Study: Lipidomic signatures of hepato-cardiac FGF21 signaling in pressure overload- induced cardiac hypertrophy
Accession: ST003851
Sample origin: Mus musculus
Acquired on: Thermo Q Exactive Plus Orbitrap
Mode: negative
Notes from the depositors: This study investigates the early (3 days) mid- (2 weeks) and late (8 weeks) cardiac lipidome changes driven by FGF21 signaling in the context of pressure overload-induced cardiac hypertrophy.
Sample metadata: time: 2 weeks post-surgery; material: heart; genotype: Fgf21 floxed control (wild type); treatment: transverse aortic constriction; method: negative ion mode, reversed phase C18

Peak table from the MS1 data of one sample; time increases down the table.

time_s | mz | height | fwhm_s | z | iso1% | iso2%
402 | 839.544 | 9.7e4 | 12 | - | - | -
402 | 233.154 | 9.0e4 | 26 | - | - | -
402 | 519.027 | 8.6e4 | 14 | - | - | -
402 | 245.004 | 8.2e4 | 11 | - | - | -
402 | 489.038 | 7.1e4 | 11 | - | - | -
403 | 670.483 | 8.0e4 | 8 | - | - | -
403 | 224.998 | 7.6e4 | 17 | - | - | -
403 | 871.443 | 7.4e4 | 7 | - | - | -
403 | 218.988 | 1.4e5 | 21 | - | - | -
403 | 844.551 | 1.0e5 | 13 | - | - | -
403 | 331.023 | 1.0e5 | 9 | - | - | -
403 | 814.541 | 7.9e4 | 14 | - | - | -
403 | 823.534 | 7.7e4 | 10 | - | - | -
403 | 631.041 | 7.4e4 | 15 | - | - | -
403 | 185.006 | 6.9e4 | 11 | - | - | -
404 | 745.530 | 1.4e5 | 12 | - | - | -
404 | 856.511 | 1.2e5 | 8 | 1 | 66 | -
404 | 297.163 | 8.8e4 | 21 | - | - | -
404 | 477.038 | 8.7e4 | 25 | - | - | -
404 | 427.041 | 7.4e4 | 7 | - | - | -
404 | 230.988 | 7.3e4 | 10 | - | - | -
405 | 200.858 | 3.4e5 | 11 | - | - | -
405 | 772.529 | 1.5e5 | 5 | - | - | -
405 | 523.023 | 8.9e4 | 13 | - | - | -
405 | 904.444 | 8.8e4 | 6 | - | - | -
405 | 238.994 | 8.3e4 | 19 | - | - | -
405 | 395.035 | 8.2e4 | 15 | - | - | -
405 | 619.042 | 6.6e4 | 14 | - | - | -
406 | 932.462 | 1.5e5 | 4 | 1 | 29 | -
406 | 992.461 | 1.4e5 | 5 | 1 | 58 | -
406 | 873.551 | 1.1e5 | 8 | - | - | -
406 | 235.003 | 1.0e5 | 16 | - | - | -
406 | 219.004 | 7.6e4 | 7 | - | - | -
406 | 930.460 | 7.2e4 | 9 | 1 | 60 | -
406 | 491.017 | 6.9e4 | 19 | - | - | -
407 | 859.444 | 2.0e5 | 7 | - | - | -
407 | 659.514 | 1.0e5 | 11 | - | - | -
407 | 585.019 | 6.8e4 | 12 | - | - | -
407 | 170.990 | 9.7e4 | 12 | - | - | -
407 | 535.022 | 7.3e4 | 18 | - | - | -
407 | 331.003 | 7.2e4 | 8 | - | - | -
408 | 231.931 | 3.0e5 | 15 | - | - | -
408 | 339.200 | 1.4e5 | 14 | - | - | -
408 | 265.011 | 1.1e5 | 23 | - | - | -
408 | 621.038 | 7.9e4 | 19 | - | - | -
408 | 271.001 | 7.6e4 | 19 | - | - | -
408 | 325.185 | 1.9e5 | 26 | - | - | -
408 | 258.901 | 1.2e5 | 10 | - | - | -
408 | 473.283 | 1.1e5 | 13 | - | - | -
408 | 317.007 | 1.1e5 | 16 | - | - | -
408 | 832.424 | 1.0e5 | 7 | - | - | -
408 | 513.019 | 8.6e4 | 12 | - | - | -
408 | 479.034 | 8.5e4 | 27 | - | - | -
408 | 308.998 | 8.5e4 | 8 | - | - | -
408 | 377.025 | 8.2e4 | 12 | - | - | -
408 | 329.007 | 7.9e4 | 5 | - | - | -
408 | 603.011 | 7.8e4 | 9 | - | - | -
408 | 700.493 | 7.6e4 | 11 | - | - | -
408 | 619.021 | 6.9e4 | 21 | - | - | -
408 | 655.024 | 6.8e4 | 4 | - | - | -
408 | 647.037 | 6.8e4 | 9 | - | - | -
409 | 781.522 | 1.1e5 | 10 | - | - | -
409 | 201.858 | 1.1e5 | 11 | - | - | -
409 | 339.009 | 9.2e4 | 23 | - | - | -
409 | 671.036 | 7.7e4 | 12 | - | - | -
409 | 543.029 | 7.4e4 | 12 | - | - | -
409 | 573.038 | 7.1e4 | 17 | - | - | -
409 | 471.009 | 7.0e4 | 18 | - | - | -
409 | 497.007 | 6.7e4 | 5 | - | - | -
409 | 317.023 | 6.6e4 | 11 | - | - | -
410 | 187.941 | 1.5e5 | 12 | - | - | -
410 | 890.466 | 1.2e5 | 8 | 1 | 62 | -
410 | 152.996 | 9.7e4 | 5 | - | - | -
410 | 385.031 | 8.0e4 | 7 | - | - | -
410 | 169.086 | 7.6e4 | 23 | - | - | -
410 | 348.993 | 6.7e4 | 15 | - | - | -
410 | 792.546 | 6.7e4 | 10 | - | - | -
410 | 215.013 | 6.7e4 | 7 | - | - | -
410 | 790.702 | 1.5e5 | 9 | - | - | -
410 | 880.445 | 1.0e5 | 5 | - | - | -
410 | 285.000 | 9.0e4 | 19 | - | - | -
410 | 571.041 | 8.8e4 | 11 | - | - | -
410 | 399.010 | 8.7e4 | 15 | - | - | -
410 | 385.012 | 7.0e4 | 5 | - | - | -
410 | 252.990 | 6.9e4 | 10 | - | - | -
410 | 489.038 | 6.7e4 | 5 | - | - | -
410 | 693.038 | 6.7e4 | 21 | - | - | -
410 | 379.004 | 6.6e4 | 11 | - | - | -
411 | 780.519 | 2.7e5 | 12 | - | - | -
411 | 431.016 | 9.3e4 | 16 | - | - | -
411 | 367.004 | 8.8e4 | 24 | - | - | -
411 | 559.041 | 8.3e4 | 14 | - | - | -
411 | 639.029 | 7.6e4 | 7 | - | - | -
411 | 723.048 | 6.8e4 | 5 | - | - | -
412 | 860.546 | 2.6e5 | 14 | - | - | -
412 | 912.441 | 1.9e5 | 18 | 1 | 36 | -
412 | 357.000 | 1.3e5 | 6 | - | - | -
412 | 405.017 | 1.0e5 | 7 | - | - | -
412 | 527.035 | 9.6e4 | 16 | - | - | -
412 | 545.026 | 9.5e4 | 7 | - | - | -
412 | 206.988 | 8.5e4 | 25 | - | - | -
412 | 495.009 | 7.5e4 | 5 | - | - | -
412 | 505.033 | 8.9e4 | 10 | - | - | -
413 | 975.490 | 1.7e5 | 7 | 1 | 76 | -
413 | 861.444 | 1.5e5 | 5 | - | - | -
413 | 789.696 | 1.3e5 | 3 | - | - | -
413 | 465.018 | 1.2e5 | 5 | - | - | -
413 | 363.029 | 1.0e5 | 7 | - | - | -
414 | 252.994 | 8.2e4 | 13 | - | - | -
415 | 299.016 | 1.1e5 | 12 | - | - | -
415 | 249.019 | 7.5e4 | 14 | - | - | -
415 | 413.006 | 7.2e4 | 5 | - | - | -
415 | 607.023 | 6.6e4 | 18 | - | - | -
417 | 823.541 | 2.9e5 | 9 | - | - | -
417 | 767.524 | 2.6e5 | 10 | - | - | -
417 | 796.529 | 1.6e5 | 13 | - | - | -
418 | 763.205 | 1.3e5 | 6 | - | - | -
418 | 761.819 | 1.3e5 | 13 | - | - | -
419 | 849.548 | 1.8e5 | 18 | - | - | -
419 | 910.439 | 1.8e5 | 15 | - | - | -
419 | 587.036 | 1.0e5 | 12 | - | - | -
419 | 767.543 | 2.9e5 | 13 | - | - | -
419 | 807.537 | 1.7e5 | 14 | - | - | -
419 | 763.197 | 1.4e5 | 11 | - | - | -
419 | 527.035 | 9.9e4 | 6 | - | - | -
420 | 890.563 | 1.6e5 | 6 | - | - | -
420 | 381.020 | 1.3e5 | 19 | - | - | -
420 | 744.499 | 1.2e5 | 5 | - | - | -
420 | 559.041 | 1.2e5 | 13 | - | - | -
422 | 311.169 | 1.6e5 | 11 | - | - | -
422 | 591.047 | 1.0e5 | 10 | - | - | -
422 | 248.999 | 1.0e5 | 5 | - | - | -
422 | 233.154 | 8.5e4 | 10 | - | - | -
422 | 363.009 | 7.1e4 | 5 | - | - | -
423 | 792.555 | 2.1e5 | 15 | - | - | -
423 | 830.497 | 1.5e5 | 13 | - | - | -
423 | 483.009 | 1.3e5 | 7 | - | - | -
423 | 395.036 | 9.1e4 | 5 | - | - | -
423 | 194.988 | 8.2e4 | 5 | - | - | -
423 | 230.988 | 7.7e4 | 7 | - | - | -
424 | 580.495 | 2.9e5 | 6 | 1 | 33 | -
424 | 846.439 | 1.8e5 | 6 | - | - | -
424 | 233.004 | 1.4e5 | 8 | - | - | -
424 | 479.034 | 9.0e4 | 7 | - | - | -
424 | 541.014 | 8.2e4 | 9 | - | - | -
425 | 806.535 | 2.6e5 | 16 | - | - | -
425 | 820.423 | 1.6e5 | 7 | - | - | -
425 | 726.509 | 9.5e4 | 7 | - | - | -
425 | 445.032 | 9.3e4 | 10 | - | - | -
425 | 355.021 | 8.5e4 | 9 | - | - | -
425 | 821.427 | 1.4e5 | 5 | - | - | -
425 | 760.518 | 1.3e5 | 8 | - | - | -
425 | 437.023 | 1.1e5 | 11 | - | - | -
425 | 200.997 | 1.0e5 | 7 | - | - | -
425 | 771.517 | 9.2e4 | 7 | - | - | -
425 | 495.029 | 8.1e4 | 9 | - | - | -
425 | 180.989 | 7.6e4 | 5 | - | - | -
425 | 156.893 | 7.2e4 | 7 | - | - | -
426 | 186.103 | 3.0e5 | 9 | - | - | -
426 | 449.007 | 1.0e5 | 4 | - | - | -
426 | 1001.506 | 9.7e4 | 3 | - | - | -
426 | 222.999 | 9.6e4 | 7 | - | - | -
426 | 966.554 | 9.1e4 | 6 | - | - | -
426 | 197.002 | 7.1e4 | 5 | - | - | -
427 | 258.901 | 1.2e5 | 5 | - | - | -
427 | 341.004 | 1.2e5 | 6 | - | - | -
427 | 481.013 | 9.8e4 | 6 | - | - | -
427 | 228.992 | 9.3e4 | 7 | - | - | -
427 | 300.992 | 8.2e4 | 4 | - | - | -
427 | 249.019 | 7.8e4 | 5 | - | - | -
427 | 331.022 | 7.6e4 | 6 | - | - | -
427 | 531.027 | 7.1e4 | 5 | - | - | -
428 | 886.455 | 3.1e5 | 10 | 1 | 49 | -
428 | 936.455 | 1.6e5 | 13 | - | - | -
428 | 353.025 | 1.1e5 | 7 | - | - | -
428 | 423.009 | 1.0e5 | 3 | - | - | -
428 | 323.014 | 9.7e4 | 6 | - | - | -
428 | 501.036 | 8.5e4 | 5 | - | - | -
428 | 160.891 | 7.4e4 | 7 | - | - | -
428 | 937.454 | 3.5e5 | 7 | 1 | 58 | -
428 | 744.565 | 1.5e5 | 7 | - | - | -
428 | 465.018 | 1.2e5 | 6 | - | - | -
428 | 241.010 | 1.2e5 | 7 | - | - | -
428 | 265.011 | 9.5e4 | 5 | - | - | -
428 | 593.044 | 8.8e4 | 7 | - | - | -
428 | 299.016 | 8.0e4 | 5 | - | - | -
428 | 619.042 | 7.7e4 | 7 | - | - | -
429 | 257.005 | 7.8e4 | 5 | - | - | -
430 | 787.798 | 1.2e5 | 8 | - | - | -
430 | 152.995 | 8.4e4 | 5 | - | - | -
430 | 832.550 | 1.4e5 | 5 | - | - | -
430 | 545.026 | 1.2e5 | 5 | - | - | -
431 | 838.577 | 2.0e5 | 7 | - | - | -
431 | 820.542 | 9.8e4 | 11 | - | - | -
432 | 250.995 | 1.8e5 | 38 | - | - | -
432 | 349.013 | 1.2e5 | 11 | - | - | -
432 | 235.003 | 1.1e5 | 13 | - | - | -
432 | 187.941 | 8.8e4 | 9 | - | - | -
432 | 669.039 | 8.7e4 | 10 | - | - | -
433 | 744.546 | 2.1e5 | 8 | - | - | -
433 | 856.512 | 1.8e5 | 14 | - | - | -
433 | 267.010 | 1.7e5 | 15 | - | - | -
433 | 597.019 | 1.2e5 | 12 | - | - | -
434 | 742.516 | 2.1e5 | 5 | - | - | -
434 | 793.537 | 1.9e5 | 10 | - | - | -
434 | 206.988 | 1.0e5 | 35 | - | - | -
435 | 774.545 | 2.7e5 | 8 | 1 | 46 | -
435 | 743.525 | 2.4e5 | 8 | - | - | -
435 | 651.049 | 1.1e5 | 6 | - | - | -
435 | 803.307 | 1.0e5 | 6 | - | - | -
435 | 453.019 | 8.8e4 | 12 | - | - | -
435 | 633.038 | 7.5e4 | 9 | - | - | -
436 | 868.536 | 1.8e5 | 8 | - | - | -
436 | 477.039 | 1.4e5 | 6 | - | - | -
436 | 870.547 | 1.2e5 | 11 | - | - | -
436 | 443.016 | 6.9e4 | 5 | - | - | -
436 | 753.553 | 2.7e5 | 11 | - | - | -
436 | 862.434 | 1.4e5 | 8 | - | - | -
436 | 197.002 | 9.8e4 | 34 | - | - | -
436 | 513.019 | 9.4e4 | 38 | - | - | -
437 | 916.539 | 2.2e5 | 11 | - | - | -
437 | 429.037 | 8.8e4 | 34 | - | - | -
437 | 239.014 | 8.7e4 | 14 | - | - | -
437 | 533.043 | 8.4e4 | 39 | - | - | -
437 | 607.023 | 7.2e4 | 32 | - | - | -
437 | 619.021 | 6.9e4 | 9 | - | - | -
438 | 819.552 | 1.2e5 | 4 | - | - | -
438 | 595.023 | 8.8e4 | 13 | - | - | -
438 | 417.018 | 8.7e4 | 33 | - | - | -
438 | 643.041 | 8.5e4 | 28 | - | - | -
438 | 369.000 | 8.4e4 | 39 | - | - | -
439 | 419.033 | 1.3e5 | 30 | - | - | -
439 | 387.027 | 1.1e5 | 35 | - | - | -
439 | 281.006 | 1.0e5 | 10 | - | - | -
439 | 307.002 | 9.5e4 | 36 | - | - | -
439 | 767.543 | 9.4e4 | 8 | - | - | -
439 | 401.006 | 9.1e4 | 9 | - | - | -
439 | 485.025 | 9.0e4 | 35 | - | - | -
439 | 904.608 | 8.1e4 | 4 | - | - | -
439 | 671.036 | 7.8e4 | 5 | - | - | -
439 | 295.001 | 7.1e4 | 34 | - | - | -
439 | 756.520 | 6.9e4 | 5 | - | - | -
439 | 575.016 | 6.7e4 | 15 | - | - | -
440 | 951.490 | 2.7e5 | 12 | 1 | 61 | -
440 | 950.492 | 1.6e5 | 8 | - | - | -
440 | 351.009 | 1.3e5 | 38 | - | - | -
440 | 319.002 | 1.1e5 | 31 | - | - | -
440 | 529.031 | 1.1e5 | 24 | - | - | -
440 | 675.047 | 1.0e5 | 5 | - | - | -
440 | 805.524 | 9.7e4 | 5 | - | - | -
440 | 475.022 | 9.0e4 | 5 | - | - | -
440 | 611.034 | 8.8e4 | 36 | - | - | -
440 | 547.022 | 8.8e4 | 6 | - | - | -
440 | 161.893 | 7.5e4 | 28 | - | - | -
440 | 431.033 | 7.0e4 | 8 | - | - | -
440 | 917.542 | 1.4e5 | 8 | - | - | -
440 | 152.995 | 1.1e5 | 7 | - | - | -
440 | 267.006 | 9.2e4 | 15 | - | - | -
440 | 519.027 | 8.9e4 | 74 | - | - | -
440 | 531.027 | 8.4e4 | 5 | - | - | -
440 | 657.057 | 8.3e4 | 27 | - | - | -
440 | 863.437 | 7.7e4 | 11 | - | - | -
440 | 467.015 | 7.2e4 | 6 | - | - | -
440 | 174.998 | 7.1e4 | 6 | - | - | -
441 | 337.030 | 1.0e5 | 26 | - | - | -
441 | 230.987 | 8.8e4 | 10 | - | - | -
441 | 501.037 | 8.4e4 | 38 | - | - | -
441 | 477.019 | 8.3e4 | 9 | - | - | -
441 | 583.040 | 8.2e4 | 28 | - | - | -
441 | 435.008 | 7.8e4 | 5 | - | - | -
441 | 220.984 | 7.8e4 | 33 | - | - | -
442 | 696.498 | 2.6e5 | 9 | - | - | -
442 | 766.539 | 1.5e5 | 9 | - | - | -
442 | 305.023 | 1.1e5 | 12 | - | - | -
442 | 437.023 | 1.0e5 | 32 | - | - | -
442 | 176.997 | 9.1e4 | 25 | - | - | -
442 | 194.988 | 8.3e4 | 32 | - | - | -
442 | 479.034 | 8.3e4 | 35 | - | - | -
442 | 351.045 | 7.4e4 | 5 | - | - | -
442 | 513.036 | 6.7e4 | 13 | - | - | -
442 | 339.200 | 6.7e4 | 12 | - | - | -
443 | 688.493 | 2.2e5 | 9 | 1 | 57 | -
443 | 226.994 | 1.3e5 | 33 | - | - | -
443 | 200.997 | 1.2e5 | 36 | - | - | -
443 | 391.003 | 7.6e4 | 30 | - | - | -
443 | 332.998 | 7.4e4 | 14 | - | - | -
443 | 545.026 | 9.6e4 | 38 | - | - | -
443 | 245.004 | 8.7e4 | 7 | - | - | -
443 | 230.988 | 8.3e4 | 12 | - | - | -
443 | 769.557 | 7.2e4 | 6 | - | - | -
443 | 433.048 | 7.1e4 | 8 | - | - | -
443 | 669.040 | 6.8e4 | 15 | - | - | -
443 | 693.038 | 6.7e4 | 20 | - | - | -
443 | 187.097 | 6.6e4 | 39 | - | - | -
444 | 515.052 | 8.2e4 | 12 | - | - | -
444 | 238.994 | 8.1e4 | 36 | - | - | -
444 | 527.035 | 7.9e4 | 36 | - | - | -
444 | 321.018 | 7.4e4 | 31 | - | - | -
444 | 183.006 | 7.0e4 | 33 | - | - | -
444 | 173.925 | 6.9e4 | 9 | - | - | -
444 | 770.514 | 6.7e4 | 12 | - | - | -
445 | 156.980 | 2.3e5 | 77 | - | - | -
445 | 708.498 | 2.2e5 | 9 | 1 | 45 | -
445 | 863.591 | 1.4e5 | 8 | - | - | -
445 | 697.501 | 1.0e5 | 9 | - | - | -
445 | 215.013 | 7.7e4 | 29 | - | - | -
445 | 268.986 | 7.6e4 | 31 | - | - | -
445 | 855.586 | 6.7e4 | 20 | - | - | -
446 | 433.012 | 1.1e5 | 15 | - | - | -
446 | 777.549 | 9.6e4 | 20 | - | - | -
446 | 353.025 | 9.5e4 | 10 | - | - | -
446 | 201.940 | 8.4e4 | 39 | - | - | -
446 | 403.022 | 8.0e4 | 35 | - | - | -
446 | 224.997 | 6.7e4 | 27 | - | - | -
446 | 768.542 | 1.4e5 | 12 | - | - | -
446 | 248.999 | 9.3e4 | 18 | - | - | -
446 | 423.009 | 8.9e4 | 12 | - | - | -
446 | 822.439 | 8.6e4 | 9 | - | - | -
446 | 653.045 | 7.9e4 | 13 | - | - | -
446 | 505.012 | 7.7e4 | 32 | - | - | -
446 | 649.032 | 7.1e4 | 31 | - | - | -
446 | 395.035 | 7.0e4 | 8 | - | - | -
446 | 507.028 | 6.9e4 | 15 | - | - | -
446 | 190.993 | 6.6e4 | 27 | - | - | -
447 | 942.554 | 1.9e5 | 12 | - | - | -
447 | 229.009 | 1.3e5 | 11 | - | - | -
447 | 371.015 | 9.1e4 | 35 | - | - | -
447 | 609.038 | 8.9e4 | 27 | - | - | -
447 | 240.990 | 8.4e4 | 15 | - | - | -
447 | 298.996 | 8.0e4 | 17 | - | - | -
447 | 284.997 | 8.0e4 | 26 | - | - | -
447 | 551.034 | 7.7e4 | 35 | - | - | -
447 | 216.992 | 7.5e4 | 26 | - | - | -
447 | 563.033 | 7.5e4 | 7 | - | - | -
447 | 563.016 | 7.4e4 | 22 | - | - | -
447 | 358.996 | 7.3e4 | 6 | - | - | -
447 | 531.010 | 7.1e4 | 10 | - | - | -
447 | 255.006 | 6.7e4 | 19 | - | - | -
447 | 228.992 | 6.6e4 | 8 | - | - | -
447 | 331.003 | 6.6e4 | 16 | - | - | -
448 | 768.555 | 3.2e5 | 12 | 1 | 55 | -
448 | 742.522 | 1.5e5 | 3 | - | - | -
448 | 204.940 | 1.2e5 | 16 | - | - | -
448 | 601.031 | 1.1e5 | 13 | - | - | -
448 | 543.047 | 8.3e4 | 35 | - | - | -
448 | 299.016 | 8.2e4 | 24 | - | - | -
448 | 481.013 | 7.1e4 | 37 | - | - | -
448 | 629.025 | 7.1e4 | 34 | - | - | -
448 | 180.991 | 6.7e4 | 32 | - | - | -
448 | 978.508 | 1.4e5 | 15 | - | - | -
448 | 949.474 | 1.2e5 | 17 | - | - | -
448 | 823.570 | 9.9e4 | 9 | - | - | -
448 | 623.034 | 7.9e4 | 8 | - | - | -
449 | 449.024 | 9.7e4 | 29 | - | - | -
449 | 255.026 | 7.5e4 | 26 | - | - | -
449 | 894.550 | 7.0e4 | 8 | - | - | -
449 | 202.939 | 6.7e4 | 15 | - | - | -
449 | 820.543 | 6.6e4 | 13 | - | - | -
450 | 874.561 | 1.5e5 | 13 | 1 | 42 | -
450 | 943.557 | 9.9e4 | 15 | - | - | -
450 | 697.050 | 9.0e4 | 21 | - | - | -
450 | 413.006 | 7.1e4 | 31 | - | - | -
450 | 471.009 | 6.8e4 | 7 | - | - | -
450 | 561.019 | 6.6e4 | 13 | - | - | -
450 | 948.471 | 2.2e5 | 12 | - | - | -
450 | 977.506 | 2.1e5 | 15 | - | - | -
450 | 822.567 | 1.9e5 | 11 | - | - | -
450 | 886.439 | 1.6e5 | 7 | - | - | -
450 | 1478.023 | 1.4e5 | 6 | 1 | 74 | 38
450 | 734.514 | 1.3e5 | 14 | - | - | -
450 | 976.508 | 1.1e5 | 16 | - | - | -
450 | 896.564 | 9.4e4 | 12 | - | - | -
450 | 806.497 | 9.1e4 | 8 | - | - | -
450 | 769.537 | 8.2e4 | 9 | - | - | -
450 | 235.003 | 8.1e4 | 31 | - | - | -
450 | 331.023 | 7.6e4 | 5 | - | - | -
450 | 335.014 | 7.0e4 | 22 | - | - | -
451 | 241.010 | 1.6e5 | 26 | - | - | -
451 | 339.009 | 1.2e5 | 8 | - | - | -
451 | 235.000 | 9.4e4 | 24 | - | - | -
451 | 162.998 | 8.1e4 | 34 | - | - | -
451 | 281.006 | 8.0e4 | 4 | - | - | -
451 | 411.010 | 7.9e4 | 35 | - | - | -
451 | 353.005 | 7.8e4 | 28 | - | - | -
451 | 303.007 | 7.0e4 | 32 | - | - | -
452 | 333.018 | 1.0e5 | 32 | - | - | -
452 | 192.988 | 1.0e5 | 37 | - | - | -
453 | 579.028 | 9.7e4 | 21 | - | - | -
453 | 300.992 | 9.1e4 | 34 | - | - | -
453 | 427.021 | 7.4e4 | 24 | - | - | -
453 | 521.044 | 7.4e4 | 19 | - | - | -
453 | 367.021 | 6.8e4 | 18 | - | - | -
453 | 320.998 | 1.1e5 | 8 | - | - | -
453 | 904.608 | 9.1e4 | 10 | - | - | -
453 | 399.010 | 8.5e4 | 33 | - | - | -
453 | 245.004 | 8.5e4 | 11 | - | - | -
453 | 567.028 | 7.3e4 | 21 | - | - | -
453 | 285.001 | 7.1e4 | 5 | - | - | -
453 | 631.041 | 6.8e4 | 18 | - | - | -
453 | 266.990 | 6.6e4 | 26 | - | - | -
